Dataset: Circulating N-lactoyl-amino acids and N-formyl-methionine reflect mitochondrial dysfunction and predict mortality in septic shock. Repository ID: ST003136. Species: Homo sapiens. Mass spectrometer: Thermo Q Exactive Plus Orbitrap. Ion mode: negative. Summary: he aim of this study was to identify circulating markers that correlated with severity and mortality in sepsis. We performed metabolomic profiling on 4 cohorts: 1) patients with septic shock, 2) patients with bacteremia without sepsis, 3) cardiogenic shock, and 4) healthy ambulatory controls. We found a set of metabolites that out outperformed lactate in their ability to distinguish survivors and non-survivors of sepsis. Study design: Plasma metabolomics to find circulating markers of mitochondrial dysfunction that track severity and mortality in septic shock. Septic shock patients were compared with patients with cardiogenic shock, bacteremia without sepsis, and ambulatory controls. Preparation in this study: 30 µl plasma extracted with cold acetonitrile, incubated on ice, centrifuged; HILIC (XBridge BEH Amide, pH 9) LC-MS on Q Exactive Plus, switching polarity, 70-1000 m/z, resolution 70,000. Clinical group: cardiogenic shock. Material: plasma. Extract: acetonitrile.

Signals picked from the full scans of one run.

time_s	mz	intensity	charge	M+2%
685	194.947	3.7e4	-	-
685	172.951	2.7e4	-	-
693	260.976	1.1e5	-	-
694	282.958	1.0e5	-	-
696	78.959	2.5e5	-	-
696	172.950	2.9e4	-	-
698	135.030	6.1e4	-	-
698	380.935	3.2e4	-	-
702	313.931	9.9e4	-	-
704	178.973	2.9e5	1	-
708	298.932	5.3e4	-	-
715	364.961	5.1e4	-	-
717	216.929	3.4e4	-	-
718	172.966	2.7e4	-	-
718	191.028	2.2e4	-	-
719	172.950	2.9e4	-	-
727	172.965	2.4e4	-	-
734	191.013	2.2e4	-	-
735	172.966	2.4e4	-	-
737	156.991	6.1e5	-	-
738	256.951	3.2e4	-	-
739	172.951	2.9e4	-	-
749	172.965	2.6e4	-	-
751	246.951	2.6e4	-	-
756	174.947	1.8e5	-	-
756	191.011	2.8e4	-	-
772	172.965	3.0e4	-	-
774	116.973	3.4e4	-	-
791	135.030	4.1e4	-	-
792	116.972	3.2e4	-	-
793	92.975	2.8e4	-	-
800	194.915	2.2e4	-	-
803	191.011	2.8e4	-	-
803	144.916	2.2e4	-	-
804	191.027	2.1e4	-	-
805	176.936	2.7e4	-	-
807	195.914	2.6e4	-	-
807	172.882	2.2e4	-	-
808	135.030	4.6e4	-	-
808	172.952	3.5e4	-	-
808	116.973	3.3e4	-	-
808	214.969	3.1e4	-	-
808	191.011	3.0e4	-	-
808	274.891	2.8e4	-	-
809	252.925	5.7e4	-	-
809	194.896	2.6e4	-	-
809	194.914	2.2e4	-	-
811	234.914	3.7e4	-	-
812	193.024	5.4e4	-	-
812	333.858	2.5e4	-	-
813	267.917	2.1e4	-	-
816	273.891	1.4e5	-	-
816	255.881	6.0e4	-	-
816	351.870	3.1e4	-	-
817	143.916	1.7e5	-	-
817	172.965	3.4e4	-	-
817	191.029	2.8e4	-	-
819	99.926	8.5e4	-	-
819	118.933	2.4e4	-	-
819	294.994	2.3e4	-	-
821	177.903	2.6e4	-	-
821	352.858	2.2e4	-	-
823	216.854	2.3e4	-	-
828	194.897	3.1e4	-	-
829	350.861	1.3e5	-	-
829	135.030	4.2e4	-	-
832	234.976	6.0e4	-	-
832	197.903	2.7e4	-	-
833	114.934	1.6e5	-	-
833	274.881	6.8e4	-	-
833	194.915	3.5e4	-	-
833	351.859	3.0e4	-	-
833	176.895	3.0e4	-	-
837	292.946	2.1e5	-	-
837	370.869	6.2e4	-	-
837	135.030	4.1e4	-	-
837	172.950	3.6e4	-	-
837	428.838	3.2e4	-	-
838	192.911	2.4e5	-	-
838	196.904	1.9e5	-	-
838	273.883	1.4e5	-	-
838	284.920	5.8e4	-	-
838	270.889	3.9e4	-	-
838	172.883	2.6e4	-	-
844	232.979	6.4e5	-	-
844	199.007	1.1e5	1	-
844	172.950	3.8e4	-	-
844	294.943	2.5e4	-	-
845	246.958	2.4e4	-	-
848	293.176	4.1e5	1	-
848	90.010	1.3e5	-	-
848	233.924	1.2e5	1	-
848	132.020	6.1e4	-	-
848	467.141	5.3e4	-	-
848	176.843	2.6e4	-	-
849	248.973	1.3e5	-	-
849	293.945	3.2e4	-	-
850	222.968	4.8e4	-	-
850	130.061	3.2e4	-	-
850	185.155	2.5e4	-	-
852	87.020	9.7e4	-	-
852	364.889	4.1e4	-	-
853	265.148	1.2e5	-	-
853	199.171	6.8e4	-	-
853	229.002	3.3e4	-	-
853	123.902	2.6e4	-	-
853	269.213	2.5e4	-	-
853	305.927	2.5e4	-	-
853	213.186	2.1e4	-	-
854	325.185	1.8e5	1	-
854	311.169	1.3e5	1	-
854	227.202	9.3e4	-	-
854	241.218	6.3e4	-	-
854	297.153	4.2e4	-	-
854	297.244	3.6e4	-	-
854	279.164	3.6e4	-	-
854	299.260	3.3e4	-	-
854	271.228	3.1e4	-	-
855	304.928	1.3e5	-	-
855	339.200	8.1e4	-	-
855	269.249	3.9e4	-	-
855	117.046	3.0e4	-	-
857	91.030	3.7e5	-	-
857	118.041	1.4e5	-	-
857	220.971	1.1e5	-	-
857	130.041	1.1e5	1	-
857	352.213	1.1e5	1	-
857	167.983	9.7e4	-	-
857	285.990	8.4e4	-	-
857	120.057	8.1e4	-	-
857	134.047	7.8e4	-	-
857	124.040	7.6e4	-	-
857	281.249	6.2e4	-	-
857	116.025	6.2e4	-	-
857	144.057	5.7e4	-	-
857	132.057	5.6e4	-	-
857	157.052	4.7e4	-	-
857	235.122	4.6e4	-	-
857	228.005	4.3e4	-	-
857	172.965	4.1e4	-	-
857	221.155	3.3e4	-	-
857	171.103	3.3e4	-	-
857	169.052	2.3e4	-	-
858	227.005	5.1e5	-	-
858	122.025	1.1e5	1	-
858	142.041	6.5e4	-	-
858	292.192	3.5e4	-	-
858	181.052	3.1e4	-	-
858	156.057	2.9e4	-	-
859	233.978	6.3e4	-	-
859	172.063	3.1e4	-	-
859	172.883	2.8e4	-	-
861	244.961	1.1e5	-	-
863	234.922	7.7e4	-	-
865	391.289	5.6e4	1	-
865	330.990	2.5e4	-	-
866	168.981	6.3e4	-	-
866	172.951	3.9e4	-	-
866	226.951	3.8e4	-	-
866	173.033	2.5e4	-	-
867	246.981	1.3e5	-	-
869	122.025	1.0e5	-	-
869	105.047	3.3e4	-	-
871	262.955	7.1e4	-	-
871	344.959	3.1e4	-	-
873	118.918	1.2e5	-	-
873	329.031	7.1e4	-	-
873	278.001	4.1e4	-	-
873	189.090	2.6e4	-	-
874	116.973	6.6e4	-	-
874	286.974	3.2e4	-	-
875	136.991	5.1e4	-	-
875	335.035	3.0e4	-	-
875	302.948	2.8e4	-	-
876	196.984	3.4e4	-	-
876	352.938	2.1e4	-	-
878	328.985	3.9e4	-	-
879	358.946	2.5e4	-	-
879	194.914	2.4e4	-	-
883	73.030	5.4e5	-	-
883	204.971	9.6e4	-	-
883	220.945	6.8e4	-	-
883	336.964	4.6e4	-	-
883	216.854	4.5e4	-	-
884	117.929	3.3e5	-	-
884	118.927	8.5e4	-	-
884	374.328	7.8e4	1	-
884	248.987	6.7e4	-	-
886	167.021	4.1e4	-	-
886	376.307	2.5e4	-	-
886	268.902	2.3e4	-	-
887	257.016	5.1e4	-	-
887	164.012	3.4e4	-	-
887	366.886	2.3e4	-	-
888	173.958	6.4e5	1	-
888	236.953	1.3e5	-	-
888	221.031	8.8e4	-	-
888	312.899	4.8e4	-	-
888	334.939	3.7e4	-	-
890	179.038	2.0e5	1	-
890	313.053	9.7e4	-	-
890	155.947	9.6e4	-	-
890	197.994	8.0e4	-	-
890	311.902	6.9e4	-	-
890	184.995	4.2e4	-	-
890	276.943	3.6e4	-	-
890	294.889	3.1e4	-	-
890	178.984	3.1e4	-	-
890	194.915	2.5e4	-	-
890	118.933	2.5e4	-	-
891	292.892	2.3e5	-	-
891	252.979	5.0e4	-	-
891	287.912	4.7e4	-	-
891	381.977	2.7e4	-	-
892	210.932	5.0e5	-	-
892	174.955	4.1e5	-	-
892	310.902	3.0e5	-	-
892	286.912	2.6e5	-	-
892	209.934	1.3e5	-	-
892	256.962	1.1e5	-	-
892	348.935	6.2e4	1	-
892	293.891	4.6e4	-	-
892	172.951	4.2e4	-	-
892	172.952	4.2e4	-	-
892	212.929	3.4e4	-	-
892	136.936	2.9e4	-	-
892	270.958	2.7e4	-	-
892	194.897	2.4e4	-	-
892	233.078	2.1e4	-	-
893	254.961	2.1e5	-	-
893	122.025	1.1e5	-	-
893	250.982	1.1e5	-	-
893	288.909	1.1e5	-	-
893	474.843	5.7e4	1	-
893	198.991	5.4e4	-	-
893	417.906	2.9e4	-	-
893	157.006	2.3e4	-	-
895	211.931	5.1e4	-	-
895	414.876	4.4e4	1	-
895	295.086	3.2e4	-	-
895	273.891	2.8e4	-	-
895	278.998	2.6e4	-	-
895	175.955	2.4e4	-	-
895	316.982	2.2e4	-	-
896	336.899	4.5e5	1	14
896	186.077	4.5e4	-	-
896	270.935	4.1e4	-	-
896	440.871	3.1e4	-	-
896	126.056	2.5e4	-	-
896	255.961	2.2e4	-	-
896	395.869	2.1e4	-	-
897	91.030	2.9e5	-	-
897	156.944	6.1e4	-	-
897	137.996	3.8e4	-	-
897	310.141	3.3e4	-	-
899	300.968	1.4e5	-	-
899	418.902	1.1e5	1	17
899	396.866	5.9e4	1	-
899	197.998	2.7e4	-	-
899	434.876	2.3e4	-	-
900	335.903	1.1e5	-	-
900	197.093	6.7e4	-	-
900	360.935	4.7e4	-	-
900	299.972	4.0e4	-	-
900	242.104	3.0e4	-	-
901	258.921	4.2e5	-	-
901	343.995	3.6e5	1	-
901	340.924	1.6e5	1	10
901	176.984	8.9e4	-	-
901	259.921	8.3e4	-	-
901	102.064	5.8e4	-	-
901	260.918	4.8e4	-	-
901	339.928	4.8e4	-	-
901	278.929	2.9e4	-	-
901	362.907	2.4e4	-	-
903	276.932	2.0e5	-	-
903	382.971	2.4e4	-	-
903	158.970	2.3e4	-	-
904	257.925	1.2e5	-	-
904	156.013	1.1e5	-	-
904	116.973	8.5e4	-	-
904	128.045	4.2e4	-	-
904	268.131	3.6e4	-	-
904	440.885	3.1e4	-	-
904	342.000	2.5e4	-	-
905	197.958	3.1e4	-	-
905	118.970	2.9e4	-	-
905	301.968	2.6e4	-	-
907	235.954	2.0e5	-	-
907	144.067	5.6e4	-	-
907	277.932	4.0e4	-	-
907	356.899	3.4e4	-	-
907	304.994	3.3e4	-	-
907	280.958	2.6e4	-	-
907	143.991	2.4e4	-	-
908	275.936	5.8e4	-	-
908	180.952	4.7e4	-	-
908	215.015	3.3e4	-	-
908	130.931	2.7e4	-	-
908	144.046	2.5e4	-	-
909	221.995	2.3e4	-	-
911	194.940	5.6e4	-	-
911	164.978	4.5e4	-	-
911	223.028	2.2e4	-	-
912	198.955	1.2e5	-	-
912	102.038	7.7e4	-	-
912	241.002	2.5e4	-	-
913	239.060	6.9e4	-	-
913	121.014	3.3e4	-	-
913	192.958	2.4e4	-	-
915	165.041	6.0e4	-	-
915	138.988	2.2e4	-	-
916	144.976	4.2e4	-	-
916	116.934	3.5e4	-	-
916	313.079	3.4e4	-	-
916	322.950	2.2e4	-	-
917	82.954	4.2e4	-	-
917	188.966	2.9e4	-	-
918	312.909	2.1e4	-	-
920	97.041	4.6e5	-	-
920	76.970	3.3e5	-	-
920	134.973	9.1e4	-	-
920	380.906	3.8e4	-	-
920	160.912	3.6e4	-	-
921	222.991	7.9e4	-	-
921	204.913	6.1e4	-	-
921	171.139	5.3e4	-	-
921	137.025	4.3e4	-	-
921	158.912	3.2e4	-	-
921	78.919	3.0e4	-	-
921	339.200	2.6e4	-	-
922	95.981	1.2e5	-	-
922	159.010	9.5e4	-	-
922	114.936	7.3e4	-	-
922	98.949	7.0e4	-	-
922	101.981	5.5e4	-	-
922	325.185	4.5e4	-	-
922	311.169	4.4e4	-	-
922	102.010	3.6e4	-	-
922	98.967	2.7e4	-	-
922	241.218	2.3e4	-	-
922	265.148	2.2e4	-	-
924	283.265	2.2e5	1	-
924	87.045	1.6e5	-	-
924	112.986	1.5e5	-	-
924	116.960	9.5e4	-	-
924	104.026	8.4e4	-	-
924	775.848	6.2e4	1	-
924	77.015	6.1e4	-	-
924	265.075	5.7e4	-	-
924	139.976	5.4e4	-	-
924	267.091	4.4e4	-	-
924	118.005	4.1e4	-	-
924	122.000	2.8e4	-	-
924	358.881	2.7e4	-	-
924	89.996	2.4e4	-	-
924	198.963	2.4e4	-	-
925	255.233	3.2e5	1	-
925	100.986	2.5e5	-	-
925	212.075	2.3e5	1	-
925	143.108	1.5e5	1	-
925	84.009	1.3e5	-	-
925	191.108	9.4e4	-	-
925	182.989	8.4e4	-	-
925	135.971	7.7e4	-	-
925	281.249	7.2e4	-	-
925	298.914	5.4e4	-	-
925	129.092	5.2e4	-	-
925	215.033	5.2e4	-	-
925	120.017	4.7e4	-	-
925	330.919	4.4e4	-	-
925	94.005	4.0e4	-	-
925	416.022	3.7e4	-	-
925	233.155	3.7e4	-	-
925	227.202	3.5e4	-	-
925	134.895	3.4e4	-	-
925	110.000	3.2e4	-	-
925	151.040	2.4e4	-	-
925	138.911	2.4e4	-	-
925	270.813	2.1e4	-	-
926	146.966	4.9e4	-	-
